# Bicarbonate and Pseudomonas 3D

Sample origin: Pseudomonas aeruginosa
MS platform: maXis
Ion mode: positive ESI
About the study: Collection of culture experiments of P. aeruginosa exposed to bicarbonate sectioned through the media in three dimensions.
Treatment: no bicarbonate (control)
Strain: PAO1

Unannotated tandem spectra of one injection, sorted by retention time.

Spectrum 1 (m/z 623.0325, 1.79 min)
idx|Ion m/z|abundance [%]
1|623.0319|88
2|558.0168|26
3|540.0029|100
4|477.9915|41
5|475.9922|92
6|458.8297|34
7|455.9828|27
8|413.9852|41
9|393.9742|35
10|353.9521|26
11|351.9653|32
12|337.8260|30
13|331.2202|26
14|329.9587|48
15|307.3107|29
16|267.9466|31
17|168.0005|26
18|137.9965|34

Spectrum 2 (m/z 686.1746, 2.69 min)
idx|Ion m/z|abundance [%]
1|610.2966|13
2|596.7507|11
3|585.3461|12
4|513.0423|15
5|509.3121|11
6|477.0933|28
7|476.0935|100
8|475.9066|13
9|463.0848|12
10|461.0724|13
11|460.9741|11
12|458.0383|12
13|435.7812|11
14|339.9742|12
15|258.0813|16
16|203.0990|10
17|159.0819|11
18|136.0619|11

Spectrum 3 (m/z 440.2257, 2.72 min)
idx|Ion m/z|abundance [%]
1|411.2159|15
2|392.8159|16
3|362.7104|16
4|327.1853|17
5|323.8746|15
6|286.1384|17
7|274.6968|18
8|271.1666|27
9|252.1698|15
10|234.0604|15
11|233.0686|100
12|212.1089|16
13|211.0882|15
14|194.7783|18
15|189.0999|15
16|152.0580|16
17|144.0606|15
18|71.0663|17

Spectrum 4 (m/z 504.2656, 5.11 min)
idx|Ion m/z|abundance [%]
1|504.2661|100
2|486.2587|19
3|469.2516|14
4|429.0229|12
5|424.2315|14
6|406.0960|13
7|325.0952|12
8|315.1586|12
9|295.9703|12
10|283.1114|14
11|281.1882|14
12|279.1194|14
13|278.9694|12
14|243.0986|14
15|230.8959|14
16|161.1316|13
17|137.0989|14
18|121.0981|16

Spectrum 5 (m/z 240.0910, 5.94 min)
idx|Ion m/z|abundance [%]
1|226.0735|8
2|225.0783|6
3|196.0894|8
4|195.0868|25
5|194.0844|100
6|193.0771|48
7|192.0892|8
8|192.0678|13
9|181.0707|8
10|180.0675|40
11|179.0602|20
12|170.0744|6
13|167.0746|9
14|166.0659|6
15|154.0627|7
16|143.0747|8
17|136.0909|6
18|128.0478|7

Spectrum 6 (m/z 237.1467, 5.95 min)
idx|Ion m/z|abundance [%]
1|226.0710|16
2|210.0759|11
3|207.0548|24
4|194.0850|90
5|193.0768|100
6|192.0737|15
7|185.0870|11
8|182.9115|14
9|180.0672|13
10|168.0772|20
11|167.0734|12
12|154.0682|13
13|135.0494|17
14|119.0010|13
15|97.9856|10
16|91.0433|14
17|81.0696|15
18|77.0437|12

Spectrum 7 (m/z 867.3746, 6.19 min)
idx|Ion m/z|abundance [%]
1|805.2962|6
2|742.7245|5
3|637.1467|6
4|572.3618|5
5|553.2593|5
6|540.9895|6
7|520.6475|6
8|455.1663|12
9|454.2318|7
10|454.1731|31
11|453.1678|100
12|437.1985|12
13|427.0614|6
14|417.2636|5
15|342.8388|5
16|281.1317|5
17|207.9919|5
18|187.1993|5

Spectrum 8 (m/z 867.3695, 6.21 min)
idx|Ion m/z|abundance [%]
1|793.0577|13
2|769.2141|15
3|661.6115|11
4|632.0193|13
5|608.5693|11
6|558.0012|17
7|557.0109|15
8|545.0195|11
9|474.7841|11
10|456.1854|11
11|454.1763|31
12|453.8745|13
13|453.1676|100
14|451.1598|11
15|437.1900|11
16|277.1730|12
17|273.0880|12
18|164.9272|14

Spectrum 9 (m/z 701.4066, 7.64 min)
idx|Ion m/z|abundance [%]
1|701.4074|100
2|605.5507|15
3|589.3876|11
4|555.3575|15
5|531.2728|16
6|503.2542|13
7|470.0530|12
8|447.3257|11
9|409.2935|23
10|316.1099|12
11|315.1034|48
12|287.0517|13
13|278.2429|11
14|258.9825|12
15|184.0730|66
16|151.1431|10
17|129.1393|13
18|115.0848|11

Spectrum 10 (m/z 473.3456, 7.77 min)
idx|Ion m/z|abundance [%]
1|473.3454|100
2|435.1098|15
3|428.2871|15
4|400.4048|14
5|373.2267|16
6|339.2274|12
7|308.2458|13
8|306.0442|15
9|293.2143|12
10|275.1518|13
11|257.2712|14
12|253.1621|14
13|243.1456|12
14|239.1974|16
15|215.1538|13
16|155.1059|16
17|132.0448|12
18|95.0873|24

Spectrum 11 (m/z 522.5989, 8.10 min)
idx|Ion m/z|abundance [%]
1|522.5980|100
2|520.2711|13
3|455.9941|11
4|363.1833|10
5|334.3132|9
6|329.2083|10
7|325.2171|10
8|293.2137|10
9|284.2565|12
10|280.2225|11
11|279.1986|14
12|264.2730|11
13|264.1486|12
14|249.1797|11
15|244.1442|9
16|232.9090|12
17|167.0438|11
18|151.0306|9

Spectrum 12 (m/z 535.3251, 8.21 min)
idx|Ion m/z|abundance [%]
1|535.3237|100
2|495.0720|13
3|431.2167|13
4|427.1811|15
5|373.2304|13
6|329.1582|13
7|325.2032|16
8|311.2578|13
9|309.1947|12
10|282.2716|14
11|264.2712|72
12|256.2614|15
13|252.2757|13
14|181.0875|13
15|171.1929|15
16|156.0951|15
17|132.1019|13
18|126.9576|14

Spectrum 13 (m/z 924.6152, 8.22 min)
idx|Ion m/z|abundance [%]
1|923.0142|30
2|922.0136|100
3|921.0628|14
4|920.2908|14
5|592.5398|23
6|591.5357|42
7|484.3129|13
8|447.3516|14
9|442.7723|15
10|385.7997|13
11|365.3121|16
12|363.9647|13
13|350.2770|14
14|313.2792|16
15|255.0759|13
16|162.0764|27
17|156.8784|13
18|111.0418|14

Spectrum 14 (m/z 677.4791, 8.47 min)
idx|Ion m/z|abundance [%]
1|677.4800|100
2|475.2428|12
3|447.1110|12
4|390.7379|12
5|377.2700|18
6|365.8549|12
7|352.2484|26
8|351.2488|43
9|350.2818|15
10|349.2708|32
11|349.2370|23
12|347.2543|20
13|311.0888|12
14|290.1785|12
15|257.0825|13
16|187.0959|12
17|184.0766|12
18|177.1155|12

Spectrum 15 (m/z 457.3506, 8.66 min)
idx|Ion m/z|abundance [%]
1|457.3504|100
2|454.5273|11
3|409.2437|11
4|347.3261|12
5|330.2739|12
6|272.1958|13
7|265.9518|11
8|251.0162|11
9|233.1159|11
10|229.2112|10
11|214.1492|11
12|184.0771|12
13|163.1011|14
14|151.1141|25
15|145.1029|12
16|133.1023|11
17|127.1348|12
18|109.1024|14

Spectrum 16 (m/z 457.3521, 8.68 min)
idx|Ion m/z|abundance [%]
1|457.3487|100
2|455.3380|25
3|455.1763|13
4|411.2889|15
5|352.3649|17
6|339.3300|13
7|337.2388|12
8|319.2661|17
9|315.2688|13
10|303.1406|13
11|243.1705|12
12|238.0522|16
13|205.1640|13
14|190.1238|14
15|174.9955|14
16|165.1280|14
17|155.0589|17
18|147.0055|15

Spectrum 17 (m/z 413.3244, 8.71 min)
idx|Ion m/z|abundance [%]
1|413.3231|100
2|411.5021|15
3|411.4698|17
4|371.2169|12
5|320.1934|12
6|259.2451|12
7|255.1933|13
8|246.2361|13
9|240.2652|12
10|231.0533|13
11|218.1614|13
12|213.0972|20
13|145.1051|15
14|144.0868|16
15|125.0032|16
16|109.0960|14
17|109.0421|16
18|107.0482|18

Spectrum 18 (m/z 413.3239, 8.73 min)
idx|Ion m/z|abundance [%]
1|413.3204|100
2|347.2994|12
3|313.2948|10
4|302.1476|8
5|293.9870|11
6|267.1325|8
7|231.2224|8
8|192.9488|8
9|191.1829|9
10|191.0620|8
11|177.1819|9
12|155.1403|9
13|143.9794|8
14|139.1384|8
15|135.1162|14
16|131.0893|9
17|124.0781|9
18|107.0852|8

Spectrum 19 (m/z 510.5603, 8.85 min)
idx|Ion m/z|abundance [%]
1|510.5619|100
2|508.5858|34
3|366.1526|18
4|310.3470|17
5|304.1833|16
6|295.1953|21
7|292.1500|17
8|270.3231|16
9|245.1926|16
10|238.8872|19
11|232.0669|16
12|210.1134|16
13|190.2445|18
14|187.0258|21
15|183.0591|17
16|157.0703|18
17|151.1532|17
18|135.1211|17

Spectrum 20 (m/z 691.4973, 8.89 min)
idx|Ion m/z|abundance [%]
1|691.4980|100
2|419.2684|8
3|417.1222|6
4|401.1131|6
5|391.2905|6
6|377.2735|8
7|364.3251|6
8|347.2257|7
9|338.1883|7
10|337.2130|8
11|275.2375|6
12|249.1425|6
13|227.0930|7
14|184.0737|7
15|168.1171|6
16|133.0902|6
17|125.0944|8
18|111.1193|7

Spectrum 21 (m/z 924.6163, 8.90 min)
idx|Ion m/z|abundance [%]
1|924.6060|19
2|923.0127|28
3|922.0105|43
4|593.5456|13
5|592.5331|54
6|591.6180|16
7|591.5354|100
8|560.5168|14
9|518.3151|16
10|430.9816|13
11|406.2971|15
12|389.3373|14
13|353.3015|16
14|313.2751|32
15|162.0790|36
16|154.0629|13
17|142.9534|13
18|96.0460|13

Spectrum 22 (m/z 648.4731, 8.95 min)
idx|Ion m/z|abundance [%]
1|648.4752|100
2|646.5027|11
3|616.9745|10
4|481.3214|14
5|448.0669|14
6|379.2493|11
7|360.3448|10
8|354.2879|11
9|350.2810|10
10|339.2421|10
11|332.2527|10
12|323.1930|13
13|309.1609|10
14|303.2271|16
15|284.1265|12
16|225.9337|10
17|165.1076|10
18|97.1002|13

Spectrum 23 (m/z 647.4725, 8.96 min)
idx|Ion m/z|abundance [%]
1|647.4770|100
2|521.3156|11
3|476.9747|10
4|427.2800|11
5|369.2782|12
6|363.3585|10
7|350.2679|10
8|345.2925|13
9|333.2740|13
10|320.2779|13
11|307.3009|11
12|296.3029|14
13|294.1853|11
14|277.1371|11
15|265.1840|20
16|258.9639|10
17|219.0375|12
18|159.9921|14

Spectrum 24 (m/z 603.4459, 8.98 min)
idx|Ion m/z|abundance [%]
1|603.4448|100
2|601.2665|11
3|570.1349|12
4|557.4718|12
5|540.5747|12
6|475.2355|13
7|442.3128|12
8|347.2964|12
9|331.2789|14
10|316.3144|12
11|313.2356|16
12|306.2043|11
13|301.1382|11
14|296.1626|12
15|293.1497|17
16|275.2344|14
17|205.2039|12
18|124.0894|14

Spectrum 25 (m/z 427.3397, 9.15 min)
idx|Ion m/z|abundance [%]
1|427.3387|100
2|424.4544|10
3|368.2586|10
4|341.2437|10
5|340.9244|14
6|325.3309|19
7|324.3271|53
8|308.1794|14
9|267.2733|10
10|259.1204|12
11|242.1794|12
12|210.1622|11
13|205.0898|11
14|193.0925|15
15|181.1223|11
16|109.0981|12
17|101.0731|12
18|81.0641|11

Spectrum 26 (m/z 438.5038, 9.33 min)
idx|Ion m/z|abundance [%]
1|438.5057|100
2|436.3989|15
3|436.3241|13
4|436.2660|13
5|414.3365|13
6|373.2024|13
7|338.0338|13
8|301.1217|13
9|294.2626|14
10|284.1388|12
11|280.3019|13
12|239.0829|12
13|237.0587|13
14|174.1308|13
15|172.1196|18
16|135.1160|14
17|123.0989|14
18|98.9616|13

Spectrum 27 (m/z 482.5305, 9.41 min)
idx|Ion m/z|abundance [%]
1|482.5306|100
2|480.5102|21
3|439.3369|14
4|380.3958|14
5|365.2515|16
6|281.2021|14
7|274.2623|14
8|256.2691|15
9|255.2891|22
10|254.2814|15
11|247.1104|14
12|236.1788|15
13|226.0949|15
14|211.2212|15
15|126.0790|16
16|101.0672|15
17|95.0873|14
18|84.0806|19

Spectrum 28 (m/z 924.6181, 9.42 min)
idx|Ion m/z|abundance [%]
1|924.6249|28
2|922.0160|67
3|754.5274|16
4|593.5533|16
5|592.5416|61
6|591.6112|16
7|591.5363|100
8|560.5009|17
9|418.3370|12
10|395.1480|12
11|353.3123|19
12|343.7712|12
13|314.2794|13
14|227.2052|13
15|184.0824|16
16|163.9067|12
17|162.0764|46
18|121.1071|13

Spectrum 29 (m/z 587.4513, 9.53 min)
idx|Ion m/z|abundance [%]
1|587.4517|100
2|585.4318|14
3|585.3501|16
4|528.2690|10
5|509.3624|12
6|447.1334|10
7|402.3365|14
8|397.2690|11
9|375.3651|12
10|309.1750|19
11|305.2867|12
12|291.2266|15
13|289.1171|13
14|247.1762|10
15|245.0432|10
16|168.1817|11
17|151.1019|10
18|117.0682|11

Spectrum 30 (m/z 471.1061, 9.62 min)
idx|Ion m/z|abundance [%]
1|471.1021|22
2|468.5399|11
3|416.3345|9
4|286.0418|14
5|277.2558|9
6|233.1275|10
7|224.0460|10
8|224.0222|9
9|196.0870|10
10|179.1064|10
11|173.1172|14
12|172.1564|10
13|172.1166|100
14|137.1339|9
15|134.1061|11
16|127.0897|10
17|118.0504|10
18|116.0534|67

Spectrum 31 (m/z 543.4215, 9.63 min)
idx|Ion m/z|abundance [%]
1|543.4208|100
2|540.6014|23
3|379.2912|12
4|371.2435|14
5|334.1789|11
6|301.1430|17
7|271.1272|13
8|270.2442|13
9|264.2617|15
10|260.1603|20
11|249.1453|13
12|245.1610|12
13|217.0939|15
14|213.1319|14
15|163.0957|13
16|137.1293|13
17|121.1047|16
18|102.0647|16

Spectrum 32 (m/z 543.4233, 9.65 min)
idx|Ion m/z|abundance [%]
1|543.4210|100
2|541.5535|12
3|500.4822|10
4|500.4511|12
5|497.4098|10
6|363.2443|10
7|333.1551|14
8|332.2559|12
9|282.2963|14
10|265.2775|11
11|265.1461|14
12|264.2701|18
13|237.1786|10
14|231.1772|10
15|141.1268|11
16|139.0775|10
17|119.0876|10
18|101.0711|16

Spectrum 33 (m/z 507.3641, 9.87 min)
idx|Ion m/z|abundance [%]
1|507.3664|88
2|505.3997|67
3|505.3835|51
4|505.3586|100
5|504.4211|50
6|492.5476|80
7|413.3369|45
8|286.3519|42
9|282.3148|79
10|275.1154|48
11|258.2827|45
12|254.2841|93
13|237.1083|44
14|135.1186|45
15|132.1110|44
16|127.0741|59
17|113.0765|48
18|101.0689|55

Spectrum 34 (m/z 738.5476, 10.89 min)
idx|Ion m/z|abundance [%]
1|738.5446|100
2|736.6848|8
3|636.3984|10
4|607.4312|10
5|594.5611|10
6|593.5249|11
7|529.4830|8
8|466.3449|8
9|399.2430|8
10|389.8894|9
11|337.2303|8
12|298.9904|8
13|260.1620|18
14|239.2397|9
15|181.0603|8
16|164.0086|21
17|156.0798|9
18|120.9662|13

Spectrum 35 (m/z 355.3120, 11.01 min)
idx|Ion m/z|abundance [%]
1|355.3127|100
2|327.2204|14
3|284.2952|20
4|228.1165|13
5|227.1568|12
6|217.1260|14
7|212.1202|13
8|198.1885|12
9|194.0602|13
10|184.0713|15
11|171.0917|18
12|159.0900|16
13|141.1290|12
14|130.0784|15
15|116.1085|14
16|105.0726|13
17|101.0703|16
18|96.0938|18

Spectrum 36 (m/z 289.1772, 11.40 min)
idx|Ion m/z|abundance [%]
1|287.1835|17
2|276.0853|15
3|230.1212|17
4|221.2253|16
5|189.0800|19
6|188.0698|30
7|187.0584|46
8|177.0892|18
9|176.0671|45
10|175.0627|100
11|174.0818|15
12|162.0540|15
13|147.1233|18
14|147.0667|43
15|146.0568|23
16|143.1600|15
17|125.0789|20
18|124.0844|18

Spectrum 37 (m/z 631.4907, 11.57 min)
idx|Ion m/z|abundance [%]
1|631.4893|100
2|629.5230|17
3|629.4811|25
4|497.4099|22
5|455.2522|17
6|441.7523|21
7|335.2556|18
8|277.0376|19
9|254.2036|22
10|206.9900|23
11|205.1012|22
12|184.8884|20
13|159.0920|18
14|157.1001|20
15|137.1363|16
16|118.0854|19
17|90.9788|20
18|80.9443|16

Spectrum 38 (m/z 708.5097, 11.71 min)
idx|Ion m/z|abundance [%]
1|706.4807|19
2|686.4684|16
3|667.5538|16
4|664.4500|52
5|663.4557|87
6|609.4122|20
7|608.3936|24
8|607.3904|98
9|552.3269|21
10|551.3240|100
11|545.2360|15
12|496.2676|29
13|495.2640|54
14|439.1933|15
15|372.8450|16
16|279.1215|22
17|261.1713|17
18|137.0590|15

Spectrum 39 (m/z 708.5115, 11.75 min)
idx|Ion m/z|abundance [%]
1|706.4769|8
2|688.4885|8
3|665.4625|10
4|664.4546|21
5|663.4547|100
6|609.4031|7
7|608.3981|40
8|607.3925|86
9|553.3391|10
10|552.4521|7
11|552.3289|23
12|551.3302|61
13|496.2740|10
14|495.2655|31
15|394.2789|7
16|347.9556|7
17|204.1883|7
18|184.0764|7

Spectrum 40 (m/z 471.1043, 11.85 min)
idx|Ion m/z|abundance [%]
1|471.1048|83
2|469.5274|17
3|469.3898|31
4|468.5368|26
5|425.3742|13
6|423.2165|13
7|348.2627|12
8|335.2512|14
9|288.0399|13
10|287.1723|16
11|286.0489|19
12|268.0328|16
13|266.1227|13
14|226.1541|13
15|172.1148|100
16|165.1147|14
17|116.0529|21
18|97.0627|12

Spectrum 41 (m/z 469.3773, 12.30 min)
idx|Ion m/z|abundance [%]
1|467.5377|50
2|466.5329|100
3|451.4533|11
4|393.6704|12
5|288.1739|12
6|287.1759|20
7|241.1220|10
8|226.2557|12
9|214.2531|12
10|174.1099|12
11|173.1172|15
12|172.1169|38
13|159.0866|12
14|158.9913|11
15|124.0934|12
16|123.0945|13
17|102.0665|12
18|91.0582|12

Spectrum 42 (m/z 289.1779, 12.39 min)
idx|Ion m/z|abundance [%]
1|287.1850|16
2|242.2506|23
3|213.1137|15
4|207.1207|15
5|188.0692|41
6|186.0539|21
7|176.0668|36
8|175.0625|100
9|166.0939|21
10|152.1167|16
11|149.0985|21
12|148.0769|14
13|147.0677|16
14|137.0612|16
15|130.0621|26
16|124.0885|36
17|107.1424|18
18|75.9151|14

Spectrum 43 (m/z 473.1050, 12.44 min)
idx|Ion m/z|abundance [%]
1|473.1072|71
2|471.4168|22
3|471.3766|18
4|471.3223|29
5|471.1043|41
6|470.3797|26
7|427.3202|15
8|315.1798|18
9|314.1714|15
10|286.0479|17
11|221.1454|16
12|184.8920|15
13|174.1131|16
14|173.1122|16
15|172.1161|100
16|145.0690|19
17|128.1473|30
18|116.0526|42

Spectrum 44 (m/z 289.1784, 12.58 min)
idx|Ion m/z|abundance [%]
1|287.1766|24
2|287.1294|15
3|242.1793|15
4|204.1514|16
5|202.0890|20
6|188.1471|16
7|188.0765|13
8|187.0563|14
9|177.0656|13
10|176.0703|32
11|175.0632|100
12|166.0914|15
13|165.1070|13
14|146.0981|23
15|146.0631|20
16|145.0788|15
17|144.0868|18
18|124.0848|37

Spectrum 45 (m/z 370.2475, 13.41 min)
idx|Ion m/z|abundance [%]
1|351.1554|7
2|326.8217|7
3|295.0378|6
4|268.9616|8
5|268.2614|15
6|232.0182|7
7|230.1454|7
8|218.8460|8
9|209.9374|6
10|199.0038|7
11|175.0900|6
12|149.0804|6
13|148.0876|10
14|134.1062|6
15|133.0081|6
16|124.0880|100
17|119.0573|6
18|107.0852|10
